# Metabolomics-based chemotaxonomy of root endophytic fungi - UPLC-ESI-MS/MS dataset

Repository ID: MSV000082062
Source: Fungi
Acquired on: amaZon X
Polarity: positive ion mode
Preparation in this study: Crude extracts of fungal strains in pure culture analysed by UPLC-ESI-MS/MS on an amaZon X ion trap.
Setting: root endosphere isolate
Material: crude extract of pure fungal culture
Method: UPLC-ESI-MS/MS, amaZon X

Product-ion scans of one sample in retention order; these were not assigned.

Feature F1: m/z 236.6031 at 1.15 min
strong (>30%): 207.099 203.097 191.128 189.107 185.106 176.113 175.096 159.125 118.084
medium (5-30%): 217.118 195.039 193.066 190.092 177.123 161.156 160.118 157.156 150.020 147.164 139.050 133.107 131.103

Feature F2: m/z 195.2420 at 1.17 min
strong (>30%): 135.028 117.159
medium (5-30%): 175.995 174.965 165.022 157.991 153.145 152.180 118.896 118.066
weak (<5%): 168.799 151.865 150.111

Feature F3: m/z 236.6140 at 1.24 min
strong (>30%): 217.085 203.064 191.179 189.135 176.119 175.111 159.140 147.124 118.049
medium (5-30%): 219.012 218.068 207.114 195.010 192.129 185.072 176.993 165.032 160.988 157.155 151.098 131.103 119.083

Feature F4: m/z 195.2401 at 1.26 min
strong (>30%): 185.959 184.991 177.016 176.053 175.173 166.147 146.928 137.170 132.936 120.116 118.107 116.866
medium (5-30%): 177.958 152.111 150.003 149.079 135.178

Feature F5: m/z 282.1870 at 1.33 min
strong (>30%): 265.230 247.219
medium (5-30%): 266.227 263.200 262.185 248.243 245.118 237.039 226.074 193.210 177.165 165.172 163.130 149.148 135.135 121.105 111.140 109.092
weak (<5%): 241.854 192.084 167.141 151.110

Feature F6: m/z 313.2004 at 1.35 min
strong (>30%): 297.084 296.196 295.087 293.969 284.772 276.224 268.112 257.313 255.254 249.882 239.013 237.216 149.119 137.124 131.094 109.146
medium (5-30%): 297.304 295.761 281.834 277.143 252.994 123.115

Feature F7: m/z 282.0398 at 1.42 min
strong (>30%): 265.216 247.202 147.106
medium (5-30%): 263.227 262.043 245.187 237.056 226.006 207.164 205.096 181.175 179.109 177.152 165.043 163.152 151.132 149.171 137.122 135.085 125.155 111.149 109.085

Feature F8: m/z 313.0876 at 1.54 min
strong (>30%): 296.036 295.182 294.160 292.901 268.042 257.247 252.022 237.152 211.124 177.132 137.104 125.136 123.108 109.106 103.138
medium (5-30%): 297.295 270.897 269.929 256.180 255.303 251.244 191.185

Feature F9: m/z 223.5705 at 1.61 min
strong (>30%): 205.040 190.974 181.049
medium (5-30%): 221.957 219.241 206.051 204.761 204.046 203.830 201.056 181.181 179.110 178.037 173.118 164.039 163.162 158.931 147.053 131.991 127.106 119.036 111.928

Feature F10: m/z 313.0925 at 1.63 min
strong (>30%): 296.022 294.080 283.240 266.224 257.226 253.173 252.117 222.170 211.086 205.012 123.145 121.040 109.113
medium (5-30%): 285.744 270.027 267.949 255.091 239.017 237.138 155.040 149.084 132.873

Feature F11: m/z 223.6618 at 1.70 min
strong (>30%): 204.998 181.009
medium (5-30%): 207.084 206.150 205.167 204.243 203.895 200.988 195.094 191.092 182.075 179.095 178.113 177.058 174.178 156.866 150.115 139.172 119.053 111.147
weak (<5%): 205.898 131.928

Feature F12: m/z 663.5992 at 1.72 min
strong (>30%): 608.354 607.360 552.297 551.275
medium (5-30%): 646.668 617.949 615.710 553.243 497.245 496.323 496.117 495.245
weak (<5%): 644.731 627.093 617.488 616.879 616.641 605.078 603.594 600.604 564.804 552.733

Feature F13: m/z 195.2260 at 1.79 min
strong (>30%): 177.044 176.020 175.028 153.022 116.960
medium (5-30%): 179.094 150.861 148.928 147.084 135.022 133.177 130.990 118.084 110.080

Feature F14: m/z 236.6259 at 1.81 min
strong (>30%): 203.084 191.129 189.101 175.148 159.120 118.050
medium (5-30%): 217.048 207.050 195.021 193.136 185.080 179.090 177.906 177.036 176.090 157.113 151.144 147.113 144.110 135.066 131.057 119.129

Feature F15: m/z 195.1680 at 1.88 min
strong (>30%): 184.928 179.085 178.027 177.026 151.053 135.084 117.022 107.146
medium (5-30%): 177.803 175.928 175.116 170.896 165.145 161.022 152.865

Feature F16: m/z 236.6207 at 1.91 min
strong (>30%): 217.139 203.059 191.115 189.106 176.131 175.060 159.108 147.113 118.051
medium (5-30%): 207.155 195.109 193.088 192.170 190.138 185.059 179.156 177.102 161.080 160.104 157.158 151.041 131.099

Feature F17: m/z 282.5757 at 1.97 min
strong (>30%): 265.177 247.191
medium (5-30%): 266.267 263.033 248.215 245.157 226.010 191.203 181.139 177.129 170.084 163.114 149.131 135.119 128.069 125.119 121.158 111.028
weak (<5%): 225.191 193.182 174.076 147.099

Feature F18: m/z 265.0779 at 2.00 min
strong (>30%): 247.050 245.291 229.175 223.072 206.110 205.084 114.121
medium (5-30%): 247.212 246.086 245.759 234.944 225.162 219.072 211.080 206.949 204.808 191.056 168.124 165.133 151.090 113.144 109.012

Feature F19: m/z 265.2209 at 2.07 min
strong (>30%): 247.164 223.135 206.086 205.129 131.135 114.154
medium (5-30%): 247.946 246.279 245.146 243.837 235.032 217.148 206.993 202.982 168.053 149.163 113.140 111.049
weak (<5%): 257.277 232.146 139.022 129.928

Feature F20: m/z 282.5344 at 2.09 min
strong (>30%): 265.229 247.232 226.042
medium (5-30%): 266.216 264.303 264.085 263.210 248.205 237.076 226.980 181.103 177.158 163.135 149.113 135.139 123.155 121.115 109.115 107.086
weak (<5%): 166.969 142.137 133.060

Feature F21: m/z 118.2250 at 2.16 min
strong (>30%): 116.079

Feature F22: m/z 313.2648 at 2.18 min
strong (>30%): 297.168 295.104 294.149 257.205 237.181
medium (5-30%): 297.897 296.196 277.090 269.723 260.022 258.239 251.830 214.930 210.084 194.084 177.176 161.115 137.170 133.138 125.065 123.046 110.134

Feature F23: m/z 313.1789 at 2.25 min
strong (>30%): 297.085 296.037 295.235 294.994 294.216 294.055 293.098 283.941 269.746 257.157 254.148 246.209 237.114 219.154 209.082 207.129 163.097 161.173 137.138 123.163
medium (5-30%): 192.042 118.115

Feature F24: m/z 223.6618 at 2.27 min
strong (>30%): 204.935 200.908 181.098 164.096
medium (5-30%): 221.933 220.902 206.097 205.180 204.217 203.997 187.147 182.213 181.871 179.063 178.046 172.959 161.959 147.005 145.960 134.116 119.133 114.024

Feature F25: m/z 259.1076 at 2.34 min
strong (>30%): 249.303 241.094 239.869 239.080 235.757 234.803 233.862 214.162 187.162 183.147 173.975
medium (5-30%): 240.282 230.260 220.959 215.236 205.022 201.160 162.959 142.147 111.116 103.051 102.130

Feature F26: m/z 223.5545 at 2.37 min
strong (>30%): 205.056 181.065 178.032 114.129
medium (5-30%): 219.960 204.020 195.072 190.974 180.081 179.006 177.051 172.959 164.045 163.022 155.115 151.832 147.119 145.867 145.163 144.997 131.084 112.086

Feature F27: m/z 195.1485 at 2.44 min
strong (>30%): 175.148 126.098
medium (5-30%): 177.123 176.896 176.080 170.927 154.178 150.990 149.990 147.052 139.146 137.022 135.053 131.050 116.991 109.059 108.051
weak (<5%): 120.017

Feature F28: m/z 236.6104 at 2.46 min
strong (>30%): 203.063 191.128 189.078 175.115 159.093 118.059
medium (5-30%): 218.004 217.045 207.094 194.979 193.088 185.105 179.061 177.081 176.148 160.099 157.139 147.092 144.184 133.111 131.105 119.026

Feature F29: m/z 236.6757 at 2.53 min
strong (>30%): 203.039 191.140 189.100 176.119 159.104 118.060
medium (5-30%): 217.034 207.050 194.965 193.169 190.124 185.083 179.059 177.025 175.136 165.040 160.178 157.149 147.122 131.079 119.097 107.975

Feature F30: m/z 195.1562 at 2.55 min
strong (>30%): 177.062 149.084 147.084 125.991 117.136
medium (5-30%): 174.946 170.145 151.144 135.152 134.958 133.950
weak (<5%): 117.948

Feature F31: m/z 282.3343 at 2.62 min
strong (>30%): 265.243 247.200
medium (5-30%): 266.174 263.165 248.141 245.196 226.018 225.103 195.079 191.122 167.116 165.171 163.151 157.111 149.117 135.172 123.131 121.086 111.046
weak (<5%): 252.055 175.129 114.115

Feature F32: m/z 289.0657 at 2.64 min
strong (>30%): 271.090 269.123 211.069 175.152
medium (5-30%): 270.030 269.264 263.212 256.946 253.161 243.126 241.081 234.985 232.022 229.160 228.195 225.109 224.109 203.084 189.240 185.085 162.131 123.147

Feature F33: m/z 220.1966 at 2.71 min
strong (>30%): 202.102 200.971 161.103
medium (5-30%): 210.834 200.103 178.136 156.981
weak (<5%): 206.084 176.862 159.147 145.053 135.110

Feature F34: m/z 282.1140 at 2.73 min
strong (>30%): 265.212 247.239
medium (5-30%): 266.235 264.163 263.195 245.215 237.089 226.177 225.989 205.104 191.188 177.027 163.076 153.109 151.142 149.163 139.151 135.132 133.001 123.074 111.068 109.101

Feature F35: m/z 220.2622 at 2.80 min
strong (>30%): 202.083 161.077
medium (5-30%): 203.131 201.067 200.893 177.150
weak (<5%): 204.959 199.991 183.116 160.209 145.142

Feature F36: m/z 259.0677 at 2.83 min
strong (>30%): 241.005 173.967
medium (5-30%): 256.897 242.048 241.730 240.215 240.040 239.276 239.010 235.801 230.819 228.084 226.929 224.769 212.004 198.022 188.190 187.171 179.054 125.022 124.080 115.055

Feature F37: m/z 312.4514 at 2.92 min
strong (>30%): 188.026 177.038 145.084
medium (5-30%): 295.137 188.992 177.964 176.178 174.996 146.098 117.129
weak (<5%): 294.264 270.772 268.017 267.119 257.196 253.102 251.978 206.014 172.137 163.153 162.005 137.121

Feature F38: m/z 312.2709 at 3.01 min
strong (>30%): 188.039 177.013 145.034
medium (5-30%): 295.094 293.137 268.988 268.099 257.304 178.032 176.064 146.001
weak (<5%): 302.116 297.906 292.803 283.043 265.960 219.241 191.038 188.984 173.061 141.158 123.066

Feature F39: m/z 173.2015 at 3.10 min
strong (>30%): 153.121 141.017 125.053 113.053 111.055
medium (5-30%): 148.990 148.051 133.051 132.015 130.946
weak (<5%): 157.049 149.948

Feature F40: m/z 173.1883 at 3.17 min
strong (>30%): 153.171 135.147 131.000
medium (5-30%): 167.928 153.864 141.022 125.062

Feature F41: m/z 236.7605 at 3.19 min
strong (>30%): 189.093 118.044
medium (5-30%): 217.053 207.131 203.111 195.017 193.087 191.113 185.065 179.153 177.031 176.105 175.144 159.102 157.105 150.023 147.143
weak (<5%): 219.021 218.089 161.141 160.124 133.078

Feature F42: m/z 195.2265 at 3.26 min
strong (>30%): 175.063 165.022 135.127 126.094 121.053 118.046
medium (5-30%): 178.180 177.833 176.834 176.147 175.825 149.958 137.928 117.053 107.142 100.049

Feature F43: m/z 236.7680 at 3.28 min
strong (>30%): 191.081 118.058
medium (5-30%): 219.063 217.106 207.053 203.091 195.036 193.079 189.105 185.081 176.095 175.111 159.131 157.098 149.999 147.093 131.101
weak (<5%): 190.118 179.095 177.096 139.068 119.096

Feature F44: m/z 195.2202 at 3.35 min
strong (>30%): 191.991 175.936 175.089 154.932 150.114 149.146 118.044 117.091
medium (5-30%): 155.094 151.198 133.141 126.167 123.146
weak (<5%): 125.042

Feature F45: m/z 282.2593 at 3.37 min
strong (>30%): 265.206 247.251 226.108
medium (5-30%): 266.114 264.117 263.772 263.201 245.162 221.083 217.030 199.166 198.081 177.133 163.109 150.115 149.149 142.092 135.040 121.108 114.129 111.069 109.143

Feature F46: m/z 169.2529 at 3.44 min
strong (>30%): 150.865 149.021 138.865 111.084

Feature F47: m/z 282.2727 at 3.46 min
strong (>30%): 265.195 247.208 135.156
medium (5-30%): 266.318 264.209 263.988 263.121 262.144 248.225 245.299 245.106 241.089 239.059 237.074 226.048 191.075 167.159 163.121 149.090 137.088 123.074 118.009

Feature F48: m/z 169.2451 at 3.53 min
strong (>30%): 158.459 148.920
medium (5-30%): 130.615 121.051

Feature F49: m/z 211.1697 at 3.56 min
strong (>30%): 192.053 191.861 191.030 151.065
medium (5-30%): 193.940 193.116 192.897 183.192 180.958 179.053 169.114 166.958 166.115 164.897 163.020 149.114 140.990 136.898 134.990
weak (<5%): 151.959

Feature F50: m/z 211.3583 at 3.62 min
strong (>30%): 191.956 133.080
medium (5-30%): 209.803 194.245 194.035 193.144 192.997 191.147 182.148 181.022 177.991 174.991 167.022 155.115 151.121 145.146 136.084 127.022 126.053 109.094
weak (<5%): 201.865 140.990

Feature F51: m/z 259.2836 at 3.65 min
strong (>30%): 195.055 174.028
medium (5-30%): 241.987 241.094 240.067 239.172 235.815 231.084 215.015 196.073
weak (<5%): 243.136 242.212 239.727 237.163 236.787 216.004 194.053 187.052 179.116 155.934 122.115 107.052

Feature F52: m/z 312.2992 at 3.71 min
strong (>30%): 188.033 177.041 145.084
medium (5-30%): 189.065 178.064 146.096 117.110
weak (<5%): 267.016 176.071 175.097

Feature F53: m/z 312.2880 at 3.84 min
strong (>30%): 188.040 177.063 145.090
medium (5-30%): 295.076 294.035 293.146 292.143 283.092 267.069 178.069 176.127 175.096 146.104 117.101
weak (<5%): 286.143 265.126 233.183 212.172 206.106 205.105 189.044 162.041

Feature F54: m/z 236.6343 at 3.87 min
strong (>30%): 191.118 189.137 175.113 159.094 118.080
medium (5-30%): 218.196 217.111 207.158 203.120 195.133 193.049 190.148 185.076 177.046 176.100 161.074 160.047 157.095 149.975 147.139 144.174 139.063

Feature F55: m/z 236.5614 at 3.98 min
strong (>30%): 207.133 203.047 191.098 189.120 185.177 176.120 175.110 159.129 118.032
medium (5-30%): 217.083 216.139 195.046 193.052 179.109 177.062 161.122 160.131 157.094 151.101 150.012 147.157 131.108

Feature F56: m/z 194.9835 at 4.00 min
strong (>30%): 175.014 135.178
medium (5-30%): 175.188 165.178 115.021
weak (<5%): 150.081

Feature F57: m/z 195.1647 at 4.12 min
strong (>30%): 193.088 175.046 165.022
medium (5-30%): 176.833 175.863 149.017 137.146 135.021
weak (<5%): 172.924 160.199 147.010

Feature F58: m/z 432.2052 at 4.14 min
strong (>30%): 430.270 415.251
medium (5-30%): 416.208 414.303 414.012 413.109 403.260 397.150 373.073
weak (<5%): 412.865 412.235 402.148 386.284 385.966 385.113 383.866 375.176 372.198 311.165 271.116 226.972 142.112

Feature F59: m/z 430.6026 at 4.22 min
strong (>30%): 412.288 398.249 267.157 234.163
medium (5-30%): 414.253 402.065 399.209 388.331 268.168 262.185 252.990 252.093 251.109 249.165 235.206 234.945 219.182 206.177 195.053 193.236 193.022 142.121

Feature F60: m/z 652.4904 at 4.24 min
strong (>30%): 440.187 244.129
medium (5-30%): 566.678 441.198 409.243 245.124 226.056
weak (<5%): 644.553 632.988 626.585 617.105 614.786 612.654 589.274 560.147 506.254 474.241 458.492 428.710 410.198 296.117 227.072

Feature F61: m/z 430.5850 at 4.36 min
strong (>30%): 415.275 414.188 413.191 412.376 411.976 411.169 398.261 396.249 394.173 388.138 385.116 383.150 376.048 370.937 370.016 310.092 267.137 234.111
medium (5-30%): 393.173 382.199 369.159 254.118

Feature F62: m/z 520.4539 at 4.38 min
strong (>30%): 504.223 503.213
medium (5-30%): 486.059
weak (<5%): 506.615 505.320 505.184 502.673 502.075 501.773 476.058 472.965 459.897 459.088 449.964 433.929 342.030 310.153 309.092 177.149

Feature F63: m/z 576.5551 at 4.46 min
strong (>30%): 461.271 326.179 251.143 211.119
medium (5-30%): 558.234 462.249 439.259 392.122 327.150 252.154 223.158 183.152
weak (<5%): 558.892 463.230 433.276 393.184 348.213 324.181 288.150 234.086 212.167 178.185
